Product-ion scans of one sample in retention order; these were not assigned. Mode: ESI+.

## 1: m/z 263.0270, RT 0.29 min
Large (>25%): m/z 205.0693,80.9488,82.9463
Small (<25%): m/z 203.0551,206.0720,136.0599,98.9768,134.9993

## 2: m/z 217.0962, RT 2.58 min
Large (>25%): m/z 170.0596,142.0661
Small (<25%): m/z 188.0692,171.0625,115.0558,143.0704

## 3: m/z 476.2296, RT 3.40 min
Large (>25%): m/z 221.0816
Small (<25%): m/z 222.0842,177.0560,417.1520,155.0817,223.0860,120.0803,86.0976,136.0767,145.0277,207.0629,129.1013,159.0716,217.1243

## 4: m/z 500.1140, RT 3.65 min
Large (>25%): m/z 192.0480,160.0217
Small (<25%): m/z 193.0506,161.0259,159.0703,194.0434,183.1473,129.1025,185.1642,185.1306,409.1519,192.0038,157.1334,120.0821

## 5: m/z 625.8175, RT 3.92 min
Large (>25%): m/z 623.0320,622.0286
Small (<25%): m/z 624.0339,541.0123,540.0048,187.1439,477.9926,558.0173,475.9944,559.0166,455.9899,413.9795,415.9752,393.9722

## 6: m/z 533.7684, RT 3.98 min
Large (>25%): m/z 263.0917,532.2200,120.0801
Small (<25%): m/z 166.0859,129.1032,253.1177,264.0953,285.0771,217.1310,70.0658,207.1129,342.2127,229.0927,291.0873

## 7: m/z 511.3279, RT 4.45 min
Large (>25%): m/z 346.1013,347.1028
Small (<25%): m/z 348.1022,508.1504,130.0648,133.0860,509.1501,175.0392,331.0826

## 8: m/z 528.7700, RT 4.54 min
Large (>25%): m/z 528.7699
Small (<25%): m/z 416.3536,161.1315,70.0668,86.0974,457.2061,519.7680,207.0677,255.2112,145.0480,273.2140,520.2654,177.0568

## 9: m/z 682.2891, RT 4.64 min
Large (>25%): m/z 221.0809,682.2883
Small (<25%): m/z 207.0639,623.2142,147.0437,624.2131,179.0702,222.0839,177.0510,403.1401,221.0121,372.1343

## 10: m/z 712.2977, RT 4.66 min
Large (>25%): m/z 251.0915
Small (<25%): m/z 207.0638,712.2901,252.0939,179.0688,653.2245,147.0434,175.0398,208.0681,403.1402,209.0740,207.0295,251.0216

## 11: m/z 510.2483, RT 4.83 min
Large (>25%): m/z 277.1801,351.2168,137.0589
Small (<25%): m/z 278.1834,249.1860,352.2201,431.1827,231.1756,320.2210,492.2367,474.2245,295.1902,138.0626,111.0452

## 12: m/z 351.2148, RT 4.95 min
Large (>25%): m/z 188.0695,233.0918,351.2134
Small (<25%): m/z 216.0668,189.0728,160.0766,291.1167,174.0570,190.0765,189.0525,216.0442,305.1181

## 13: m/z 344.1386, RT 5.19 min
Large (>25%): m/z 227.0824
Small (<25%): m/z 344.1413,228.0836,212.0564

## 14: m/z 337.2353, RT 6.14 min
Large (>25%): m/z 337.2393,196.0810

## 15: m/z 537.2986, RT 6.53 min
Large (>25%): m/z 481.2327,104.1074
Small (<25%): m/z 146.9818,482.2357,335.2573,500.3140,471.1799,537.2981,86.0965,184.0736,437.2039,335.1911,501.3176,317.1790

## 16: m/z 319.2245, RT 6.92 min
Large (>25%): m/z 319.2242
Small (<25%): m/z 261.1000,317.1789,243.0879,262.1026,225.0765,95.0870,123.1136,231.0947,81.0708,226.0883,109.1007,110.1064

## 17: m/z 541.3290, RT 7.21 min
Large (>25%): m/z 539.3193
Small (<25%): m/z 485.2649,541.3217,104.1068,242.2863,486.2650,146.9831,339.2907,184.0722

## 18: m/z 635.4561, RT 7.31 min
Large (>25%): m/z 355.2156,337.2063
Small (<25%): m/z 356.2188,373.2266,338.2086,635.4534,261.1004,243.0921,319.1955,357.2166,339.1965,343.2235,355.1337,317.2096

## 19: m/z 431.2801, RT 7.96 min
Large (>25%): m/z 307.1541,235.0948,217.0860,289.1415
Small (<25%): m/z 308.1572,223.0974,236.1028,224.0974,218.0894,219.1058,205.0871,309.1606,273.1463,175.0768

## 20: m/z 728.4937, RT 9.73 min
Large (>25%): m/z 728.5001
Small (<25%): m/z 184.0712,117.0972

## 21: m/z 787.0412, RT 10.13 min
Large (>25%): m/z 184.0738,787.0437
Small (<25%): m/z 605.5508,603.5336,606.5535,785.5295,185.0775,265.2538,117.0904,284.8138,341.3037,365.1211,604.5380,267.2674

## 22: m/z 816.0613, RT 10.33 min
Large (>25%): m/z 816.0576
Small (<25%): m/z 814.5535,631.5665,207.9991,184.0729,629.5402,632.5766,157.1042,795.5262,505.3331

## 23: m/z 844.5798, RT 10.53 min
Large (>25%): m/z 844.5826
Small (<25%): m/z 563.3772,657.5834,679.4584,621.4230,186.1210,447.2886,175.1313,190.9020

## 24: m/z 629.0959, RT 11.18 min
Large (>25%): m/z 629.0928
Small (<25%): m/z 496.3283

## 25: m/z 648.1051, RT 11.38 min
Large (>25%): m/z 648.1057
Small (<25%): m/z 505.3249

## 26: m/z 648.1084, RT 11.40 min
Large (>25%): m/z 648.1051
Small (<25%): m/z 184.8919,135.0036,365.1160

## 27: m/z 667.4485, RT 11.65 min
Large (>25%): m/z 667.4460
Small (<25%): m/z 409.2710

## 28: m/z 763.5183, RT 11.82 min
Large (>25%): m/z 101.0718
Small (<25%): m/z 184.0719,102.0755

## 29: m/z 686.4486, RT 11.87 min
Large (>25%): m/z 686.4458
Small (<25%): m/z 670.7773,671.1146,452.2952,135.0048,671.4626,671.7819

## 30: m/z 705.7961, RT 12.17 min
Large (>25%): m/z 705.7992
Small (<25%): m/z 135.0022,690.4576,690.1296,510.8272,132.9836

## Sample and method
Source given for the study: food metagenome
Mass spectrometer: maXis
Food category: food_source_plant
Method: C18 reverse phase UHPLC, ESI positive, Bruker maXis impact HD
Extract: ethanol-water (19:1)
Setting: solid material, frozen
Material: Sauerkraut_canned_low_sodium
Dataset: GFOP - Food - Beverage - Data set 1
